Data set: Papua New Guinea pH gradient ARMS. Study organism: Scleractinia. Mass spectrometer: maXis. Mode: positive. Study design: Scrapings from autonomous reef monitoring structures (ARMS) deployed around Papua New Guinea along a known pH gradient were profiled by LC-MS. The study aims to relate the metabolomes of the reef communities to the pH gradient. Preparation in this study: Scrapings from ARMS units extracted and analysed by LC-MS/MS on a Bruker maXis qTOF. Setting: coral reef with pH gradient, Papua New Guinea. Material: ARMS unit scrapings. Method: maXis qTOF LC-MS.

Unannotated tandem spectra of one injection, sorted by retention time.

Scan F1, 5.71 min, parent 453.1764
288.1913	1.00
348.2158	0.78
394.1908	0.55
289.2030	0.48
349.2153	0.39
393.1957	0.34
392.1935	0.32
333.1702	0.27
149.0609	0.21
149.1362	0.19
207.1013	0.19
210.1800	0.18
301.1448	0.17
396.3108	0.17
233.1742	0.17
351.1985	0.17
185.1253	0.16
116.0717	0.16
223.0642	0.16
373.1715	0.16
255.1311	0.16
257.1537	0.16
244.9728	0.15
232.1100	0.15
371.0216	0.15
223.9389	0.15
324.2286	0.14
157.1424	0.14

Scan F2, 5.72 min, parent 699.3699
133.0978	1.00
563.3906	0.96
162.1282	0.91
137.1378	0.88
149.1019	0.88
189.1249	0.88
452.2183	0.87
278.8874	0.85
520.0833	0.85
149.1278	0.84
209.0299	0.84
369.1868	0.82
383.2217	0.82
193.1219	0.79
493.2518	0.79
121.0981	0.78
425.2174	0.78
378.2627	0.75
163.1434	0.74
453.1091	0.72
505.7191	0.72
267.2069	0.71
531.7306	0.71
553.2472	0.71
288.9169	0.69
346.8735	0.69
107.9640	0.68
161.0934	0.68

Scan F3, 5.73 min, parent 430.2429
111.0780	1.00
156.1389	0.76
111.1155	0.46
197.0716	0.46
139.1092	0.38
210.1861	0.37
128.1053	0.36
266.2115	0.30
145.0159	0.30
187.0715	0.27
93.0670	0.26
199.0707	0.21
161.0959	0.19
97.0642	0.17
110.0933	0.17
232.1147	0.17
121.0609	0.16
122.0982	0.16
109.0587	0.16
157.1345	0.16
122.0703	0.16
138.1278	0.16
99.0428	0.15
354.1915	0.15
91.0543	0.15
112.1164	0.15
95.0493	0.15
115.1309	0.15

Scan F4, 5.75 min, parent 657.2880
657.2811	1.00
385.1422	0.28
471.1796	0.21
553.2167	0.17
273.0949	0.17
467.1891	0.16
295.1308	0.14
381.1472	0.14
299.1219	0.14
106.0146	0.13
216.9268	0.12
243.0510	0.12
447.2592	0.11
586.2213	0.11
335.2267	0.11
220.2134	0.11
245.1530	0.11
237.2038	0.11
346.1734	0.11
382.1485	0.11
330.2712	0.11
407.2315	0.11
219.2133	0.10
238.2256	0.10
468.1812	0.10
209.0847	0.10
225.0358	0.10
655.1801	0.10

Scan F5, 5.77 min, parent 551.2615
325.2345	1.00
341.0482	0.12
230.9932	0.10
326.2416	0.09
415.2632	0.08
146.9711	0.07
149.0200	0.07
211.2024	0.07
249.0033	0.07
250.0006	0.07
367.2483	0.07
201.0510	0.07
243.1070	0.06
293.2089	0.06
533.2252	0.06
190.1191	0.06
212.9965	0.06
226.0701	0.06
281.0155	0.06
220.2578	0.06
340.0577	0.06
462.8226	0.06
367.7316	0.06
533.2787	0.06
194.9323	0.06
333.0986	0.06
391.8176	0.06
428.1737	0.06

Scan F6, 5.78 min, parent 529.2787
285.2412	1.00
211.2058	0.87
95.0843	0.26
286.2432	0.20
303.2524	0.19
212.2095	0.16
107.9662	0.16
174.9886	0.16
109.0297	0.15
121.1026	0.14
305.2078	0.14
426.0554	0.14
184.0435	0.14
230.2184	0.14
526.1971	0.14
356.9088	0.13
201.0877	0.13
220.9318	0.13
229.2129	0.13
287.2383	0.13
139.1074	0.13
482.1459	0.13
123.1168	0.12
319.1756	0.12
332.2056	0.12
410.4389	0.12
361.8739	0.12
469.1120	0.12

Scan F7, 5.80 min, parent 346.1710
265.1398	1.00
119.0155	0.68
313.2123	0.55
181.0987	0.54
147.0302	0.53
156.0362	0.52
158.0339	0.51
203.0424	0.51
233.0701	0.51
287.1639	0.51
192.9559	0.50
131.0015	0.50
217.0323	0.50
245.1529	0.50
275.1312	0.47
237.0627	0.46
250.9926	0.46
147.0771	0.45
135.0552	0.45
137.1402	0.44
228.0612	0.44
267.0836	0.43
149.1286	0.42
241.2207	0.41
301.1406	0.40
293.0479	0.39
311.0710	0.39
128.0570	0.39

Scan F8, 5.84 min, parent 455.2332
337.1615	1.00
455.2271	0.71
241.1083	0.64
341.1552	0.47
223.0911	0.34
452.2195	0.33
234.1446	0.33
338.1663	0.22
105.0702	0.19
235.1533	0.18
453.2180	0.18
242.1031	0.18
227.0712	0.17
392.2007	0.17
221.0388	0.16
317.0572	0.16
237.1096	0.14
149.0294	0.14
393.1906	0.14
141.0499	0.14
379.2787	0.13
389.2227	0.13
243.7813	0.13
333.1647	0.13
365.2026	0.13
171.0231	0.13
225.9090	0.13
369.1955	0.13

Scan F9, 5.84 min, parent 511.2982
259.2046	1.00
117.0693	0.78
161.1283	0.76
301.1346	0.58
133.1018	0.49
260.2140	0.49
345.1960	0.49
147.1153	0.47
259.0787	0.47
119.0854	0.45
123.1173	0.44
171.1194	0.44
150.1345	0.42
105.0662	0.42
254.1140	0.42
107.0834	0.41
107.9643	0.40
175.1437	0.40
173.1326	0.38
272.9477	0.38
150.1003	0.37
451.2468	0.37
509.2670	0.35
297.0697	0.35
121.0656	0.34
183.1136	0.34
309.2003	0.34
308.9099	0.33

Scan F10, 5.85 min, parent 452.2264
234.1448	1.00
392.1944	0.25
356.2154	0.24
241.1105	0.24
235.1515	0.22
337.1643	0.18
373.1717	0.15
237.1064	0.15
223.0975	0.14
393.1970	0.14
237.0665	0.11
290.8662	0.11
329.9792	0.11
341.1544	0.11
369.2070	0.11
207.1358	0.11
241.0607	0.11
258.1410	0.11
419.1870	0.11
434.2124	0.10
156.9828	0.10
243.0641	0.10
165.0509	0.10
285.1112	0.10
161.0914	0.10
256.9178	0.10
257.0932	0.10
275.9282	0.10

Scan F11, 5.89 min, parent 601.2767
375.2499	1.00
376.2541	0.24
230.9911	0.13
149.0172	0.10
249.0063	0.09
535.2755	0.08
107.9643	0.06
311.1104	0.06
440.8312	0.06
152.0769	0.06
375.3817	0.06
435.0296	0.06
485.2808	0.06
262.9227	0.06
133.0256	0.05
158.9965	0.05
149.1290	0.05
328.2388	0.05
381.1917	0.05
251.1699	0.05
302.1992	0.05
323.0387	0.05
570.3814	0.05
357.2380	0.05
472.1568	0.05
439.2698	0.05
289.1816	0.05
417.2727	0.05

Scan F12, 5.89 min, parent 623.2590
343.0449	1.00
395.2215	0.92
350.9189	0.87
322.2092	0.79
335.2566	0.78
165.0841	0.74
498.2294	0.74
547.2497	0.72
333.1537	0.67
475.2972	0.67
535.2997	0.67
561.3013	0.67
581.3803	0.66
612.8623	0.66
290.0012	0.63
383.2111	0.63
499.3228	0.62
286.9724	0.61
529.9758	0.61
321.1812	0.58
621.2291	0.58
209.0420	0.57
620.3840	0.57
321.2133	0.55
451.2635	0.55
580.1621	0.55
581.2470	0.55
621.3808	0.55

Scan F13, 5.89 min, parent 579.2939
261.2209	1.00
353.2668	0.96
262.2271	0.67
335.2560	0.45
173.1338	0.43
354.2709	0.36
187.1465	0.33
163.1495	0.30
512.2866	0.24
179.1387	0.24
146.1064	0.23
502.1909	0.23
256.2004	0.22
511.2870	0.22
127.1131	0.21
109.1026	0.21
371.2173	0.21
137.1294	0.20
145.1026	0.20
175.1469	0.20
361.0989	0.20
219.1431	0.20
275.0692	0.20
159.1070	0.19
205.1555	0.19
124.1153	0.19
336.0661	0.19
243.2072	0.19

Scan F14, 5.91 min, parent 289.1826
117.0690	1.00
131.0847	0.30
175.1514	0.24
184.1693	0.11
133.0991	0.11
149.1023	0.11
105.0723	0.10
118.0711	0.10
190.0427	0.09
145.1026	0.08
132.0884	0.08
189.0617	0.08
213.0783	0.08
172.1049	0.08
218.1779	0.08
115.0562	0.07
162.9431	0.07
259.0979	0.07
117.0095	0.07
128.1181	0.07
173.0933	0.06
175.0390	0.06
97.0312	0.06
165.0304	0.06
118.8509	0.05
131.9764	0.05
119.0854	0.04

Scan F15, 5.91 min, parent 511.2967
132.1022	1.00
104.1041	0.94
185.0414	0.93
349.2285	0.62
307.2018	0.61
157.1000	0.56
509.1412	0.52
131.0839	0.50
238.0941	0.50
277.1725	0.48
394.9644	0.47
161.1217	0.46
446.9868	0.45
137.1312	0.43
295.1176	0.42
509.2804	0.41
233.0328	0.41
304.1849	0.41
419.2684	0.41
448.3469	0.41
344.0816	0.39
315.2100	0.37
146.9810	0.37
343.1224	0.37
332.1990	0.36
395.1583	0.36
394.0592	0.35
282.1415	0.34

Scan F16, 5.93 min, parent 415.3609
115.0861	1.00
116.0686	0.77
116.0869	0.34
380.3171	0.29
178.0115	0.23
133.0987	0.21
158.0782	0.19
398.3227	0.17
362.3247	0.17
239.0985	0.14
264.1308	0.13
98.0649	0.12
119.0830	0.12
156.0339	0.12
239.1975	0.12
256.9301	0.12
279.1970	0.12
375.1883	0.12
385.2547	0.12
113.0668	0.11
129.0500	0.11
160.0042	0.11
359.1609	0.11
122.1012	0.11
213.1302	0.11
141.0640	0.11
311.1135	0.10
397.3484	0.10

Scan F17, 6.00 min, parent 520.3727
236.1521	1.00
215.1021	0.36
184.0710	0.36
493.2398	0.31
251.1194	0.31
144.1012	0.29
169.0989	0.29
100.1156	0.28
431.2790	0.28
246.9580	0.27
249.1772	0.26
285.2253	0.26
214.1370	0.26
131.0793	0.25
473.2861	0.25
123.0776	0.24
218.1354	0.24
223.1564	0.24
308.9413	0.24
119.0788	0.23
383.1994	0.23
272.9213	0.23
367.1867	0.23
283.1050	0.22
301.9881	0.22
386.4750	0.22
502.3425	0.22
273.8954	0.21

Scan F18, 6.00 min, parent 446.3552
236.1498	1.00
237.1527	0.13
428.3388	0.10
153.0799	0.09
376.3153	0.09
384.3565	0.09
144.1073	0.09
333.2263	0.08
165.0867	0.08
304.8968	0.08
314.9662	0.08
343.1481	0.08
117.0719	0.08
281.1795	0.08
242.9275	0.08
270.2025	0.08
163.1083	0.07
238.1524	0.07
430.3479	0.07
132.0655	0.07
222.1556	0.07
430.9670	0.07
244.1729	0.07
250.1052	0.07
292.8824	0.07
215.1138	0.07
158.1144	0.07
215.0116	0.07

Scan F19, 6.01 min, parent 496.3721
496.3653	1.00
436.2032	0.18
434.2114	0.17
236.1537	0.17
214.9241	0.12
411.8965	0.11
420.8387	0.11
220.9233	0.10
235.1307	0.10
219.1255	0.10
347.2253	0.10
123.0798	0.10
184.0760	0.10
252.1296	0.10
161.0980	0.10
265.0971	0.10
158.9629	0.09
314.2813	0.09
259.1555	0.09
335.2548	0.09
144.0950	0.09
381.3355	0.09
437.2073	0.09
267.2076	0.09
377.2039	0.09
237.1492	0.08
338.2031	0.08
401.1586	0.08

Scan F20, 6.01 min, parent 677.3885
488.7065	1.00
131.0884	0.83
417.2332	0.81
675.4065	0.81
217.1267	0.76
226.9577	0.76
260.1497	0.76
357.1952	0.76
446.8689	0.75
275.0923	0.71
291.1581	0.71
532.2553	0.71
533.2245	0.67
321.1990	0.64
514.2282	0.64
107.9705	0.63
438.2193	0.63
132.9911	0.61
272.9114	0.61
281.1661	0.61
630.3328	0.60
486.0001	0.58
617.2456	0.58
675.3662	0.57
405.2548	0.56
633.2492	0.54
447.0709	0.53
675.2410	0.53

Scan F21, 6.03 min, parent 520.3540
184.0729	1.00
104.1063	0.26
520.3519	0.21
185.0750	0.14
263.2367	0.07
258.1095	0.06
503.3264	0.05
288.0349	0.04
291.1629	0.04
369.2031	0.04
367.1783	0.04
408.8518	0.04
132.9840	0.04
253.8702	0.04
345.2373	0.04
124.9971	0.04
403.1694	0.04
472.2683	0.04
266.9794	0.03
385.0202	0.03
395.4740	0.03
502.3205	0.03
163.0089	0.03
259.1006	0.03
447.1879	0.03
357.1983	0.03
264.2419	0.03
153.1313	0.03

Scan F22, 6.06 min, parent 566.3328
507.2472	1.00
184.0731	0.83
104.1062	0.56
508.2513	0.39
339.2450	0.30
258.1086	0.19
340.2451	0.15
434.8797	0.13
550.3421	0.12
226.9510	0.12
135.1156	0.12
457.3672	0.12
46.0204	0.11
129.0523	0.11
291.1578	0.11
347.2151	0.11
96.9389	0.10
294.9976	0.10
404.4535	0.10
158.9599	0.10
175.9589	0.10
212.1146	0.10
215.0610	0.10
562.7161	0.10
302.0743	0.09
367.1771	0.09
402.8621	0.09
104.0871	0.09

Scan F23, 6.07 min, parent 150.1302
135.1039	1.00
134.0961	0.72
120.0802	0.39
150.1276	0.38
136.1061	0.18
121.0846	0.09
107.0694	0.07
118.0625	0.05
135.1304	0.04
122.0928	0.04
94.0626	0.04
105.0539	0.04
93.0558	0.04
132.0839	0.03
91.0566	0.03
105.0682	0.02

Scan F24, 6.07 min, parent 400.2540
340.2238	1.00
341.2289	0.30
245.1088	0.22
123.1164	0.17
229.1965	0.14
135.0048	0.14
206.9268	0.13
147.1162	0.13
175.1523	0.13
98.0575	0.13
263.1179	0.12
283.9866	0.12
315.1536	0.12
190.1278	0.12
311.1808	0.12
167.0385	0.11
230.0831	0.11
282.9077	0.11
110.1028	0.11
233.0906	0.11
201.1644	0.10
276.1445	0.10
122.1036	0.10
258.1452	0.10
273.0300	0.10
134.0445	0.09
283.2258	0.09
109.0985	0.09

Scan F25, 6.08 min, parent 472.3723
236.1494	1.00
311.2510	0.41
237.1504	0.32
454.3534	0.32
142.1190	0.27
121.1051	0.26
288.9348	0.26
235.9892	0.24
160.0499	0.24
111.1159	0.23
160.1130	0.23
236.0381	0.23
283.1320	0.23
134.1044	0.22
254.7151	0.21
261.1073	0.21
109.0985	0.21
367.1678	0.21
238.1649	0.20
299.1934	0.20
171.0752	0.19
173.0750	0.19
236.1143	0.18
259.2454	0.18
329.2494	0.18
365.1570	0.18
186.0962	0.17
217.0154	0.17

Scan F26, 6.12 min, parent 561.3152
340.1999	1.00
367.0873	0.62
546.2302	0.60
355.1742	0.59
428.1865	0.59
267.9236	0.58
303.1581	0.56
459.1312	0.56
384.1893	0.53
559.3647	0.53
240.0418	0.51
339.2053	0.51
559.1246	0.51
345.1897	0.48
158.9613	0.47
178.1118	0.47
223.0703	0.47
185.0386	0.46
526.4214	0.46
358.8783	0.45
359.0291	0.45
220.9261	0.44
473.2468	0.44
247.0954	0.43
266.2486	0.42
501.1073	0.42
503.3155	0.42
241.1346	0.41

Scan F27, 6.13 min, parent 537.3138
133.1013	1.00
337.1576	0.74
475.2535	0.73
332.2241	0.64
327.1290	0.63
414.2098	0.63
421.9824	0.62
104.1094	0.60
139.1052	0.59
220.9350	0.58
355.1577	0.57
427.1946	0.57
534.3875	0.57
192.1554	0.56
111.0738	0.53
393.2336	0.53
441.2321	0.52
442.1565	0.51
185.0440	0.49
405.0422	0.49
254.1370	0.48
287.9778	0.48
535.2759	0.48
93.0672	0.47
153.0577	0.47
204.9359	0.47
309.1335	0.47
223.9924	0.46

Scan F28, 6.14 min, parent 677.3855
345.2037	1.00
516.3156	0.54
630.4431	0.52
95.0826	0.50
272.9149	0.48
347.1674	0.48
515.3392	0.48
247.2365	0.47
383.2144	0.47
339.1990	0.45
406.3335	0.45
403.2503	0.45
265.2593	0.43
357.2067	0.43
146.9545	0.42
355.2250	0.38
447.2479	0.38
381.1838	0.37
343.1889	0.36
311.1597	0.35
377.1808	0.35
382.1990	0.35
538.3151	0.35
295.2032	0.34
317.2096	0.34
394.2569	0.34
220.9293	0.34
297.1589	0.34

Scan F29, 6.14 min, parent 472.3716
236.1488	1.00
454.3505	0.42
237.1527	0.11
311.2589	0.10
455.3501	0.09
144.1008	0.07
339.1819	0.06
95.0806	0.05
191.0427	0.04
260.2012	0.04
218.1394	0.04
289.1423	0.04
321.9093	0.04
196.0876	0.04
122.1036	0.04
178.0134	0.04
457.2616	0.04
102.0525	0.04
195.0717	0.04
163.1541	0.04
247.1614	0.04
368.2936	0.03
367.3280	0.03
248.1041	0.03
357.2142	0.03
422.9032	0.03
339.2369	0.03
135.0788	0.03

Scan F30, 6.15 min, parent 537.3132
537.3059	1.00
315.1853	0.09
93.0423	0.09
203.1451	0.08
305.0985	0.07
105.1090	0.07
299.0522	0.07
375.7328	0.07
342.8792	0.06
296.8948	0.06
318.2206	0.06
131.0862	0.06
144.0903	0.06
319.1764	0.06
223.0851	0.06
243.0734	0.06
454.2195	0.06
406.8431	0.06
211.9903	0.05
275.0759	0.05
359.1653	0.05
511.1686	0.05
132.1022	0.05
535.2803	0.05
107.0831	0.05
375.1890	0.05
304.2231	0.05
141.1266	0.05

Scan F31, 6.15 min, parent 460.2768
400.2465	1.00
340.2254	0.38
401.2485	0.30
402.2352	0.16
233.1189	0.13
341.2230	0.12
210.1860	0.12
400.3182	0.10
125.0906	0.10
378.2657	0.09
180.1391	0.08
269.9867	0.08
136.9292	0.08
276.1513	0.08
391.2451	0.08
405.1549	0.08
245.1194	0.08
375.1852	0.08
395.0911	0.08
176.1123	0.08
442.3537	0.07
116.0627	0.07
172.0032	0.07
276.1795	0.07
229.1874	0.07
343.9746	0.07
344.1998	0.07
208.1711	0.07

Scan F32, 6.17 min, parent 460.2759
340.2242	1.00
400.2448	0.95
401.2463	0.57
341.2312	0.30
233.1089	0.25
210.1832	0.20
236.1449	0.19
402.2516	0.19
236.1055	0.18
104.1035	0.15
149.1073	0.14
195.0987	0.14
442.3428	0.14
194.1167	0.14
289.2225	0.14
168.1335	0.13
148.0714	0.13
317.1814	0.13
198.0350	0.12
267.2209	0.12
306.1703	0.12
376.1883	0.12
383.1258	0.12
378.2747	0.12
400.1422	0.12
190.1169	0.11
192.9428	0.11
121.1051	0.11

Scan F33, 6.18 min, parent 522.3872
522.3821	1.00
454.2206	0.13
236.1521	0.12
365.2751	0.09
257.1285	0.09
305.1578	0.08
162.0199	0.08
289.1684	0.08
368.1869	0.07
476.1789	0.07
190.0703	0.07
207.1302	0.07
218.9018	0.07
441.3667	0.07
520.2940	0.07
301.0036	0.07
361.2694	0.06
144.1048	0.06
145.0500	0.06
322.9566	0.06
420.2473	0.06
454.7416	0.06
341.2929	0.06
456.1942	0.06
109.0611	0.06
505.2869	0.06
286.8918	0.06
367.1299	0.06

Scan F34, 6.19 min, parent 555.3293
289.1537	1.00
290.1566	0.21
233.0921	0.20
177.0305	0.08
307.1649	0.05
251.1040	0.05
485.2771	0.04
506.7689	0.04
195.0524	0.04
339.1455	0.04
307.2161	0.03
308.1730	0.03
507.2753	0.03
234.0921	0.03
478.7053	0.03
175.2262	0.03
411.1784	0.03
435.2336	0.03
184.1223	0.03
290.2050	0.03
384.2135	0.03
287.2040	0.03
519.7723	0.03
207.0243	0.03
373.1990	0.03
189.9606	0.03
355.1898	0.03
343.2371	0.03

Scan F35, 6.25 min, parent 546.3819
184.0728	1.00
546.3768	0.76
104.1056	0.33
529.3478	0.15
271.0703	0.11
68.0032	0.11
307.2299	0.10
434.2196	0.10
343.1964	0.09
339.9742	0.09
144.1000	0.09
185.0818	0.09
199.0361	0.09
217.1035	0.09
470.2563	0.08
358.1554	0.08
403.2465	0.08
400.1870	0.08
236.1487	0.08
304.2268	0.08
387.0429	0.08
200.0566	0.07
301.0934	0.07
193.1170	0.07
280.9062	0.07
239.0627	0.07
327.1799	0.07
340.1614	0.07

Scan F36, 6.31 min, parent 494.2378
434.2054	1.00
374.1836	0.68
435.2080	0.44
143.0248	0.38
437.2085	0.30
436.2051	0.29
276.1548	0.16
475.4004	0.16
375.1830	0.15
310.0611	0.15
407.2773	0.14
211.1864	0.13
161.1018	0.12
474.4090	0.12
402.8058	0.12
450.1387	0.12
158.9586	0.12
121.0982	0.11
309.2521	0.11
107.9744	0.11
232.1670	0.11
336.1821	0.11
376.1801	0.11
190.1218	0.11
203.0340	0.11
267.0967	0.11
352.2094	0.10
413.2134	0.10

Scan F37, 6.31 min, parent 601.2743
339.2826	1.00
598.3544	0.43
507.9327	0.42
293.1577	0.41
177.0322	0.40
263.3271	0.39
526.1240	0.39
225.0329	0.38
347.1992	0.38
464.2879	0.38
513.8256	0.38
414.2781	0.37
458.9558	0.37
304.9761	0.36
240.9705	0.35
289.1370	0.35
162.0571	0.34
269.9697	0.34
353.8884	0.33
107.9703	0.32
586.3419	0.31
131.0813	0.30
158.9636	0.30
305.2403	0.30
358.1392	0.30
496.6880	0.30
499.4996	0.30
375.2614	0.30

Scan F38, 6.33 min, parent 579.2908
353.2641	1.00
354.2678	0.32
249.0029	0.13
230.9926	0.10
355.2794	0.08
481.3161	0.06
115.0359	0.05
342.0422	0.05
354.3129	0.04
315.1879	0.04
461.2779	0.04
425.2914	0.04
445.3031	0.04
341.0513	0.04
149.0209	0.03
356.2734	0.03
238.9572	0.03
532.9659	0.03
212.9858	0.03
133.0263	0.03
561.2440	0.03
341.2660	0.03
396.2816	0.03
434.1987	0.03
265.1418	0.03
250.0067	0.03
313.2687	0.03
188.9846	0.03

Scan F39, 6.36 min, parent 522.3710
184.0730	1.00
104.1055	0.41
145.0488	0.29
185.0760	0.17
504.3700	0.15
236.1503	0.13
339.2830	0.11
522.3677	0.10
433.3053	0.09
145.0950	0.09
248.2476	0.09
131.0904	0.08
179.0583	0.08
147.1158	0.08
280.8351	0.08
459.1687	0.08
315.1702	0.07
505.3335	0.07
192.1385	0.07
105.1073	0.07
121.1003	0.07
127.0006	0.07
210.1738	0.07
504.3286	0.06
121.0630	0.06
217.1965	0.06
239.9766	0.06
482.2472	0.06

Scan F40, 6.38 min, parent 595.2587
282.9752	1.00
369.2294	0.81
535.2086	0.73
300.9898	0.55
246.9521	0.49
130.1215	0.38
413.0839	0.34
528.2578	0.33
371.2662	0.33
321.2161	0.32
264.9727	0.32
375.0229	0.32
246.9824	0.31
280.2219	0.31
559.2158	0.31
210.1306	0.30
337.0072	0.30
582.6754	0.29
337.2302	0.28
519.2146	0.28
306.9464	0.28
505.2271	0.28
228.9363	0.27
361.0224	0.27
467.2137	0.27
370.2354	0.26
519.2714	0.26
161.0935	0.25

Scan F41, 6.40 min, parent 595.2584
282.9759	1.00
509.2614	0.74
246.9513	0.70
314.2702	0.58
134.0810	0.54
200.9776	0.54
426.2033	0.54
102.0845	0.53
194.9351	0.53
242.9798	0.52
116.0704	0.51
192.9423	0.51
264.1060	0.51
275.0371	0.51
325.9203	0.51
439.2481	0.51
387.3003	0.49
212.9646	0.48
469.2155	0.48
359.1570	0.47
577.2251	0.46
295.1888	0.45
367.2089	0.45
264.9624	0.44
281.0551	0.44
384.8563	0.43
387.2513	0.43
236.9159	0.42

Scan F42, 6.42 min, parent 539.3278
537.4135	1.00
171.1122	0.81
145.0208	0.64
220.9316	0.63
374.8719	0.60
245.2184	0.58
465.3061	0.57
379.2892	0.56
537.3373	0.54
132.9908	0.53
287.2449	0.53
425.1437	0.52
372.8862	0.51
258.2714	0.51
466.3098	0.51
246.9198	0.50
273.1837	0.50
432.4753	0.50
325.9417	0.49
159.1116	0.48
214.9236	0.47
411.0638	0.47
423.1517	0.47
290.0276	0.45
417.0208	0.45
509.1353	0.45
249.1547	0.44
321.1946	0.44

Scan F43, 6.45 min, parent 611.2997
347.2225	1.00
537.2516	0.66
567.2914	0.53
538.2588	0.45
539.2465	0.41
493.2622	0.40
565.2883	0.40
553.2850	0.39
568.3004	0.38
321.1092	0.34
341.9540	0.34
421.2585	0.33
445.1994	0.33
330.9263	0.32
146.9807	0.32
122.1033	0.31
255.1243	0.31
465.2258	0.31
583.2570	0.31
392.8804	0.31
515.2206	0.30
362.8930	0.30
348.2190	0.29
565.2722	0.28
579.2745	0.28
314.9550	0.28
346.2031	0.28
551.2663	0.28

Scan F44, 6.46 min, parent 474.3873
236.1490	1.00
237.1525	0.15
144.1013	0.12
456.3686	0.10
457.3647	0.08
472.3418	0.08
158.9611	0.08
377.1761	0.07
371.3009	0.07
283.1380	0.07
347.2296	0.07
175.9693	0.07
197.1336	0.07
343.2249	0.06
236.2224	0.06
125.0591	0.06
151.1161	0.06
295.2025	0.06
378.1740	0.06
387.1514	0.06
198.0736	0.06
312.8640	0.06
331.2152	0.05
407.1674	0.05
136.0819	0.05
409.1899	0.05
458.3634	0.05
219.0897	0.05

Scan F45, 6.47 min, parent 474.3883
236.1483	1.00
237.1507	0.18
282.9840	0.14
139.1145	0.12
256.9938	0.12
218.1422	0.11
197.0694	0.11
265.1000	0.11
331.2119	0.11
139.0089	0.11
144.0948	0.11
160.1150	0.11
389.2062	0.11
313.2056	0.10
123.0442	0.10
317.1841	0.10
100.0039	0.10
143.0229	0.10
226.9448	0.10
227.9533	0.10
273.8949	0.09
274.1190	0.09
359.1646	0.09
155.0609	0.09
187.0717	0.09
156.1408	0.09
415.3200	0.09
143.0884	0.09

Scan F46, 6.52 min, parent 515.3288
513.3117	1.00
445.2589	0.88
362.1888	0.84
164.9281	0.81
347.2079	0.79
201.0146	0.78
213.1392	0.78
428.1908	0.77
449.2701	0.77
275.1516	0.75
311.0963	0.75
247.9566	0.74
329.8669	0.73
341.2924	0.70
450.2492	0.70
342.1902	0.68
173.0225	0.66
429.3570	0.66
455.2844	0.66
495.2838	0.64
185.9928	0.63
251.1225	0.63
321.1240	0.63
292.2423	0.62
338.2732	0.62
381.1955	0.62
453.2950	0.60
294.0517	0.59

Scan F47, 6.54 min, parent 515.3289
515.3214	1.00
353.2689	0.15
513.2888	0.14
231.2050	0.11
413.2033	0.11
451.1929	0.11
459.2854	0.11
311.1113	0.11
107.9688	0.10
264.9554	0.10
467.2926	0.10
471.3022	0.10
104.1078	0.10
203.0476	0.10
401.1837	0.10
513.3154	0.09
132.9801	0.09
385.0493	0.09
429.2965	0.09
227.0927	0.09
405.1518	0.08
381.1850	0.08
239.0908	0.08
175.1527	0.07
342.1728	0.07
345.3462	0.06
262.9221	0.06
483.2763	0.06

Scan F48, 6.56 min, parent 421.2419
321.1436	1.00
146.9810	0.69
156.0314	0.45
221.0544	0.42
351.1840	0.32
369.1964	0.31
138.0222	0.21
203.0433	0.15
333.1723	0.15
402.2673	0.15
339.1867	0.14
214.1631	0.11
419.2599	0.11
419.2028	0.10
370.1931	0.10
361.2045	0.09
210.9597	0.09
419.2884	0.09
133.0967	0.09
323.7792	0.09
182.9061	0.09
359.2479	0.09
111.1157	0.08
323.1492	0.08
174.1368	0.08
107.0894	0.08
350.7621	0.08
419.3251	0.08

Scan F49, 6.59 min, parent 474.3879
236.1484	1.00
456.3615	0.31
339.1902	0.25
412.3745	0.16
237.1476	0.15
472.3971	0.14
169.0449	0.13
99.0784	0.12
133.1031	0.10
315.2086	0.10
218.1300	0.10
418.3158	0.10
173.0742	0.09
162.0976	0.09
238.9046	0.09
457.3612	0.09
95.0841	0.09
144.1014	0.08
314.2695	0.08
351.1375	0.08
263.1231	0.08
458.3709	0.08
131.0742	0.08
137.1283	0.08
323.2733	0.08
372.2326	0.08
417.8253	0.07
99.0625	0.07

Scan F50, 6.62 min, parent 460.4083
100.1158	1.00
452.7907	0.94
418.3028	0.89
149.1337	0.88
200.9496	0.88
341.1269	0.85
156.0316	0.83
184.1274	0.83
103.0378	0.82
206.1257	0.82
187.0583	0.76
256.9334	0.76
241.1624	0.74
214.9268	0.73
420.7731	0.73
225.0511	0.70
447.7020	0.70
143.0695	0.68
408.3293	0.67
144.1011	0.61
323.2100	0.61
333.1026	0.61
107.9663	0.59
119.0831	0.59
202.1646	0.59
454.1554	0.59
191.1388	0.56
372.2569	0.52

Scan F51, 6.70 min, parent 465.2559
297.0541	1.00
251.0540	0.84
252.0521	0.38
279.0429	0.24
403.2811	0.17
375.8050	0.16
351.1791	0.16
385.1762	0.16
287.1168	0.15
269.1364	0.15
324.9256	0.15
284.1333	0.15
158.9685	0.14
248.7339	0.14
449.3240	0.14
274.1879	0.13
145.0950	0.13
401.1816	0.13
419.1717	0.13
280.0453	0.13
299.1443	0.12
463.4048	0.12
279.0803	0.12
298.1091	0.12
459.1688	0.12
130.9993	0.11
313.1455	0.11
194.9294	0.11
